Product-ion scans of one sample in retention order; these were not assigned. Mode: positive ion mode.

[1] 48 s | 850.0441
237.969,28
245.943,38
288.057,27
340.918,33
369.947,29
451.983,29
461.264,29
560.021,29
579.011,27
622.044,29
738.958,30
807.997,100
847.941,36
850.041,62

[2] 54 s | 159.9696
84.957,41
97.974,99
113.964,38
117.059,43
119.083,41
122.974,21
124.045,31
131.982,45
138.988,28
141.961,51
142.965,36
148.976,36
159.973,100

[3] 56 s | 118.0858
107.513,11
118.086,100

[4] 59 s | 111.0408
79.041,74
87.005,23
96.008,93
99.014,100

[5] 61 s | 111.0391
81.917,16
87.005,81
88.024,45
90.944,34
91.026,45
96.010,46
97.032,49
99.012,100
99.920,14
102.033,40
109.035,60

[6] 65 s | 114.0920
83.122,3
114.092,100

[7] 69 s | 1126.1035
131.856,15
146.064,13
188.070,100
189.077,26
203.129,14
205.097,93
502.934,15
546.935,15
837.466,15
922.011,53
923.013,15
940.855,14
990.751,18
1124.035,19

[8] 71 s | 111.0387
87.005,99
88.020,73
91.026,59
96.893,16
99.013,16
99.989,27
111.035,100

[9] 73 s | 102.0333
88.022,100
97.032,90

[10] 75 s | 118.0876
77.058,19
98.954,19
99.956,20
101.062,15
118.087,100

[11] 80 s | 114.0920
113.059,34
114.066,30
114.090,100

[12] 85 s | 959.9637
327.926,38
563.970,68
575.057,41
579.863,40
631.015,42
711.973,51
714.474,64
733.176,53
754.505,39
839.240,35
856.698,37
925.892,45
957.986,100
959.954,81

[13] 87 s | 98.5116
78.737,8
87.005,66
88.024,84
91.527,100
98.512,91

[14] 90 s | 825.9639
245.893,28
248.926,23
283.848,26
335.912,30
336.885,27
409.954,28
609.867,25
622.039,24
640.931,27
693.916,26
693.954,48
694.955,34
707.017,25
825.966,100

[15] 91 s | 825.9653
191.957,18
245.888,16
259.954,19
337.900,18
359.996,18
377.911,20
387.121,23
439.526,18
447.913,21
451.901,19
583.934,22
695.934,18
771.279,26
825.970,100

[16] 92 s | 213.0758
116.980,5
123.119,59
125.059,48
125.988,26
136.074,31
149.068,52
151.038,48
154.061,46
165.063,43
169.082,33
179.108,38
194.948,100
196.072,44
213.077,56

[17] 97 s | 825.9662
117.072,43
245.895,60
262.901,39
263.898,86
427.938,42
431.957,38
485.987,41
511.426,48
561.946,41
581.920,53
627.948,47
693.939,47
695.936,46
825.958,100

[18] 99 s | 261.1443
86.094,32
132.105,100
135.099,24
143.112,29
150.055,24
166.140,25
191.104,29
198.110,56
199.121,25
203.059,24
242.912,29
244.887,27
245.127,32
261.147,73

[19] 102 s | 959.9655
165.094,28
331.883,24
402.925,29
511.071,28
632.084,25
714.946,23
718.922,26
772.991,27
792.971,22
797.175,22
829.563,24
834.937,23
846.135,22
959.963,100

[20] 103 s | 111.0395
79.015,36
87.004,100
97.026,29
99.012,35
100.930,19
108.026,40
111.043,36

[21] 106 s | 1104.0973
181.080,32
183.100,100
184.102,24
283.871,23
466.869,21
512.785,22
573.599,25
600.049,27
727.240,22
749.756,21
787.154,19
911.076,23
1042.955,20
1072.045,23

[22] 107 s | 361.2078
105.037,30
105.055,39
163.075,100
181.069,34
195.085,33
203.110,42
206.101,23
226.117,35
229.149,30
230.114,54
282.182,31
283.118,34
331.221,27
361.209,53

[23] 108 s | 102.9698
77.032,9
79.020,49
80.021,88
88.023,100
100.027,80

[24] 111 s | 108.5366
87.003,19
89.504,13
98.511,100
106.542,26

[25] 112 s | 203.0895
83.049,81
87.031,66
102.013,100
111.045,96
142.955,78
161.973,59
167.072,60
177.095,96
179.979,68
203.087,87

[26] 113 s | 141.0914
80.943,44
82.023,31
97.067,40
98.064,39
121.968,36
123.082,59
135.000,15
141.094,100

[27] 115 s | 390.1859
86.099,63
129.054,49
132.104,65
139.053,51
145.031,41
149.025,47
151.102,47
231.097,97
237.071,53
241.082,100
259.086,41
343.131,51
345.189,38
372.179,41

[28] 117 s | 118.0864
109.548,11
118.086,100

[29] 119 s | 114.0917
86.097,15
114.093,100

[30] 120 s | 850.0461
224.031,37
276.025,42
391.955,35
492.027,38
496.119,40
498.925,49
577.037,37
589.510,37
594.550,36
655.956,35
675.976,40
808.001,100
809.003,86
850.052,82

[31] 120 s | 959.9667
224.044,43
253.099,41
365.954,42
377.100,46
377.942,45
541.168,44
559.955,39
563.008,50
577.524,41
601.083,38
747.032,52
769.028,47
843.351,60
957.989,100

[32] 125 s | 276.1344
107.070,44
116.040,46
129.063,36
144.077,36
159.092,41
162.037,43
169.082,37
184.076,48
188.069,67
189.072,33
199.986,40
202.087,100
243.126,31
257.153,32

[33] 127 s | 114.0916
108.184,3
114.092,100

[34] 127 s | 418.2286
86.095,100
106.051,86
110.067,60
133.062,54
165.096,67
183.105,66
239.064,58
239.089,53
243.096,53
363.206,61
363.714,77
379.106,57
389.233,52
409.214,61

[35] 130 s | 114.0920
113.072,24
114.055,22
114.092,100
114.114,38

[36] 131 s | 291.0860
120.081,31
123.044,82
136.077,25
139.039,100
147.044,32
165.057,30
167.108,19
186.122,20
193.105,19
206.087,19
207.063,19
264.050,19
275.141,23
291.082,47

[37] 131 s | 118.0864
92.091,3
118.086,100

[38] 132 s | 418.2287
76.016,47
86.096,74
106.048,100
173.126,55
180.119,49
201.123,65
246.164,47
351.722,43
356.719,51
356.745,46
357.707,81
363.175,43
399.214,50
414.928,50

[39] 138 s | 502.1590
137.060,36
173.091,42
173.120,34
187.092,45
235.991,37
247.939,36
287.177,34
297.146,34
357.087,34
414.956,33
422.960,47
443.155,33
457.123,37
502.161,100

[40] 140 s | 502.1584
116.857,34
137.056,31
156.081,41
159.121,41
187.072,33
220.107,41
308.206,36
319.023,36
323.114,34
428.193,33
450.141,30
471.113,41
492.560,42
502.161,100

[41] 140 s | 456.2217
120.082,49
133.051,50
156.080,68
167.069,51
169.058,53
212.097,62
229.122,49
258.082,57
260.156,51
263.179,47
266.099,57
321.029,61
385.106,47
456.224,100

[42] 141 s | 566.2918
177.018,25
183.019,24
239.154,32
246.115,33
289.987,24
309.135,35
321.157,46
403.226,36
433.926,25
445.107,26
523.160,28
549.279,32
563.134,26
566.295,100

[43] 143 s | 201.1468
86.099,100
87.100,73
111.077,67
129.993,60
155.114,55
159.949,45
159.967,88
160.967,55
162.015,50
165.132,67
169.136,78
175.117,51
184.137,52
201.147,75

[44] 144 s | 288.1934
112.121,52
126.100,51
139.056,100
143.117,73
157.092,52
177.055,86
181.115,56
189.126,52
206.056,65
228.160,76
229.150,52
237.163,73
243.181,75
271.087,56

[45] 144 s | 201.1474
86.095,70
106.994,44
111.079,39
122.076,41
123.084,62
139.082,40
140.049,37
143.996,34
159.971,49
169.071,47
183.151,39
183.970,34
185.115,42
201.151,100

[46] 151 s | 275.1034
84.085,21
159.093,100
184.077,34
185.078,27
186.111,20
202.087,100
203.092,36
205.118,20
221.110,20
234.988,21
240.065,20
257.176,24
264.260,21
275.104,37

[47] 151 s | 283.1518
146.981,18
189.087,24
193.086,23
210.958,29
212.987,19
226.111,26
247.140,21
255.032,23
261.048,18
265.137,18
267.185,34
268.174,23
281.352,20
283.152,100

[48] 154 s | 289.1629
107.072,24
118.083,25
129.086,29
130.055,29
135.078,19
136.071,24
154.133,21
179.074,28
210.133,18
231.966,19
252.180,21
253.101,21
271.110,20
289.160,100

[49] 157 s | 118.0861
78.012,1
118.086,100

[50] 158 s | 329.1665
85.027,22
131.049,24
133.094,26
149.063,22
161.125,22
173.094,24
175.066,23
267.144,29
269.136,100
270.143,22
274.073,23
287.080,23
303.180,22
311.208,23

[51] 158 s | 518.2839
108.091,46
175.148,57
225.135,46
251.133,47
255.099,47
289.107,46
306.091,67
320.962,46
325.192,55
350.160,56
505.769,54
507.483,50
512.947,68
518.284,100

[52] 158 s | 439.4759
103.054,45
106.055,50
129.099,75
141.060,44
184.099,48
263.152,60
285.182,46
316.126,45
318.207,45
337.159,54
337.192,45
430.472,48
437.233,100
437.478,47

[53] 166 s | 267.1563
131.086,8
159.078,16
161.095,11
167.107,12
174.068,12
187.075,9
201.054,11
204.080,10
216.080,12
219.098,13
247.817,8
249.115,100
250.117,32
267.157,55

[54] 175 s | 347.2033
107.086,21
135.081,21
137.059,40
143.107,21
151.037,29
151.104,23
193.121,22
209.114,20
271.106,22
284.092,20
318.097,22
329.157,22
331.128,24
347.202,100

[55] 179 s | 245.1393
81.068,97
109.060,75
110.069,63
123.088,66
125.030,68
125.095,96
153.056,83
189.022,64
207.133,62
208.101,63
208.138,79
211.132,100
226.772,70
227.122,75

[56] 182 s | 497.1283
129.101,13
151.036,14
181.050,100
199.060,23
237.102,15
238.131,15
267.162,15
281.165,16
343.101,17
344.104,29
465.973,16
482.780,14
491.295,16
494.721,13

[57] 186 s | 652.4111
169.046,35
189.046,30
207.033,35
209.186,32
267.209,46
285.128,67
300.193,35
314.065,37
367.214,58
393.186,100
412.111,31
635.388,44
637.421,32
652.420,100

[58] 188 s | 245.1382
95.051,41
125.115,30
156.927,38
170.063,35
175.145,30
183.105,36
185.109,44
193.124,33
208.141,27
209.114,35
211.137,27
227.170,40
228.157,30
245.135,100

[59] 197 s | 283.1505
109.097,53
125.093,43
148.114,48
155.124,55
162.063,41
178.123,52
198.084,40
219.097,43
229.188,52
245.226,41
251.016,49
267.118,41
267.155,48
283.155,100

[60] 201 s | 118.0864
113.964,14
118.087,100

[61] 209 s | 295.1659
109.099,27
123.124,26
127.093,24
155.069,23
159.058,23
159.078,26
161.095,30
206.141,24
209.117,35
211.072,31
255.175,28
277.153,100
277.189,40
295.165,57

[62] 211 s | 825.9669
192.076,53
193.099,64
209.081,100
233.215,57
244.890,56
260.923,64
285.119,53
292.079,70
458.204,60
496.203,77
569.166,52
665.029,54
824.283,59
825.970,93

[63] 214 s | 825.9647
138.066,21
181.053,20
219.120,23
245.888,20
299.088,22
395.296,21
449.277,22
479.283,20
581.935,21
646.393,20
733.015,24
755.078,21
819.665,24
825.970,100

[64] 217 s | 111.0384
74.987,34
88.024,49
89.517,25
89.532,26
90.529,64
98.514,100
98.587,21
99.533,15
108.523,81

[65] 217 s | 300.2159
107.048,18
109.099,20
191.138,17
203.107,18
207.101,17
211.155,16
242.151,16
258.202,21
259.083,19
265.141,17
267.196,17
283.048,17
284.116,18
300.218,100

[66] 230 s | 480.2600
124.081,60
133.092,60
147.082,51
177.113,48
180.147,47
189.127,73
218.150,49
224.142,48
268.709,68
283.166,100
284.177,53
287.103,51
403.168,52
464.184,47

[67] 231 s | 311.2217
99.079,60
127.073,71
147.115,100
165.129,54
175.150,74
193.155,83
211.169,88
231.103,54
276.210,70
293.181,59
293.215,55
294.215,89
295.178,59
311.218,62

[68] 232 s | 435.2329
81.034,47
134.105,40
152.103,42
161.065,47
167.113,40
172.044,40
205.084,64
263.114,40
265.105,75
371.079,48
377.227,42
383.152,42
401.156,44
435.234,100

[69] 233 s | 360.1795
101.060,24
105.035,40
111.079,25
119.051,32
163.075,100
204.944,24
216.085,27
244.068,24
290.237,28
300.889,29
317.137,24
320.239,24
323.188,27
329.102,35

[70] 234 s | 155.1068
85.027,18
93.070,19
95.085,41
96.094,17
101.062,15
101.945,18
102.065,16
109.102,46
119.085,25
121.103,18
127.108,19
137.096,36
138.101,19
155.109,100

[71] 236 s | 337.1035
115.082,66
120.081,43
121.087,52
123.080,48
140.073,45
207.058,63
219.091,45
221.153,44
272.172,78
283.128,43
320.047,45
321.310,45
335.183,80
337.107,100

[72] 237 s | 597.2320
103.044,46
151.075,44
166.084,46
191.068,100
201.120,46
295.101,56
298.181,43
323.098,60
353.104,46
355.118,78
417.156,46
421.170,45
544.275,44
579.348,44

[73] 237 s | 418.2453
93.034,39
95.087,34
109.031,38
137.066,33
151.080,34
167.072,51
172.108,34
191.068,31
199.121,34
234.160,34
330.109,34
343.131,48
369.136,55
383.207,100

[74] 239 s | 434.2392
111.070,92
114.063,74
123.082,73
163.148,75
181.048,78
221.123,100
228.130,78
243.120,79
245.138,81
265.111,74
281.133,78
335.096,81
414.224,96
428.210,73

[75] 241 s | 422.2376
123.079,32
125.064,43
139.065,32
141.100,33
227.161,36
243.122,67
244.129,31
245.133,47
267.121,32
274.116,31
289.185,41
297.163,31
385.219,40
387.207,100

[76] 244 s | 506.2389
157.103,24
159.081,22
217.153,23
227.123,22
255.103,21
267.089,22
271.110,22
277.123,25
309.152,100
310.145,35
421.208,28
471.205,26
503.242,21
504.282,21

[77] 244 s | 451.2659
111.091,31
113.072,40
121.037,29
140.056,29
225.081,43
229.149,33
246.068,35
279.099,36
280.196,32
337.199,29
449.210,30
449.243,62
449.266,60
451.268,100

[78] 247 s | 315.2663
135.118,56
147.116,80
149.059,63
153.088,59
191.107,60
196.139,73
207.098,56
212.201,100
222.778,65
261.058,87
263.163,59
285.099,65
313.170,76
315.268,75

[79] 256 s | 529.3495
149.098,49
158.117,45
195.152,52
202.131,47
211.128,51
261.116,56
275.134,56
291.997,46
302.875,44
354.237,44
375.184,48
407.158,48
475.274,51
529.346,100

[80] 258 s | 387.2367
95.087,48
125.096,58
139.133,67
171.107,51
179.071,50
181.048,57
183.135,56
187.073,48
205.058,49
258.150,47
287.121,55
329.072,51
385.184,52
387.233,100

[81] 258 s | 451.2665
97.065,83
115.076,93
123.082,82
125.095,81
140.070,69
146.108,67
156.076,75
227.156,86
279.165,70
283.108,70
297.190,68
344.886,65
431.280,100
451.269,100

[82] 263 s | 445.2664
109.103,49
127.073,40
127.113,41
171.068,39
176.150,49
189.133,82
192.134,39
209.120,100
210.122,47
213.106,39
227.130,39
245.136,61
266.174,54
360.223,42

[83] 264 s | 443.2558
128.078,53
167.107,58
187.103,62
205.121,55
207.067,53
207.116,53
209.119,71
243.077,54
261.148,62
275.207,73
340.129,59
398.123,58
426.163,65
426.726,100

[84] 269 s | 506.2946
95.051,56
95.085,52
188.083,54
227.130,76
227.180,56
236.156,58
237.059,59
246.141,57
255.134,52
277.229,54
281.145,62
471.259,100
472.285,84
503.750,52

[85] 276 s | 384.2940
121.101,54
163.148,53
169.082,54
173.149,48
177.092,49
203.070,48
248.967,50
250.182,49
282.249,58
311.193,49
351.217,47
358.350,52
367.259,100
368.224,54

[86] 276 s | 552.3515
133.103,55
137.024,54
139.079,50
197.162,73
288.168,56
290.212,95
293.079,59
297.036,59
297.259,65
383.275,56
515.300,56
535.319,57
550.303,52
552.349,100

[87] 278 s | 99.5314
99.006,100
99.527,36

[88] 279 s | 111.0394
87.003,46
88.023,100
91.028,57
95.855,5
97.032,56
99.014,50
99.043,14

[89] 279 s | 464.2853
99.045,49
171.101,48
172.117,57
175.114,53
245.140,100
255.121,50
267.170,54
280.066,55
291.190,52
299.161,60
334.260,76
389.233,56
429.246,71
447.262,56

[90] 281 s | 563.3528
129.127,41
171.104,45
222.091,38
238.070,40
264.965,45
277.212,37
335.176,36
390.792,36
493.523,37
495.265,42
499.334,53
560.389,72
561.337,53
563.353,100

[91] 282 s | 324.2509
122.041,44
133.087,49
145.100,46
163.080,59
210.220,49
220.090,44
241.196,52
250.091,51
253.153,47
265.143,47
265.179,57
305.184,60
309.166,65
324.254,100

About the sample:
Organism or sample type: Homo sapiens
Mass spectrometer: maXis
Treatment: personal products resumed
Material: skin swab, Foot
Clinical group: healthy
Method: C18 positive ESI, maXis Q-TOF
Time: week 9
Project: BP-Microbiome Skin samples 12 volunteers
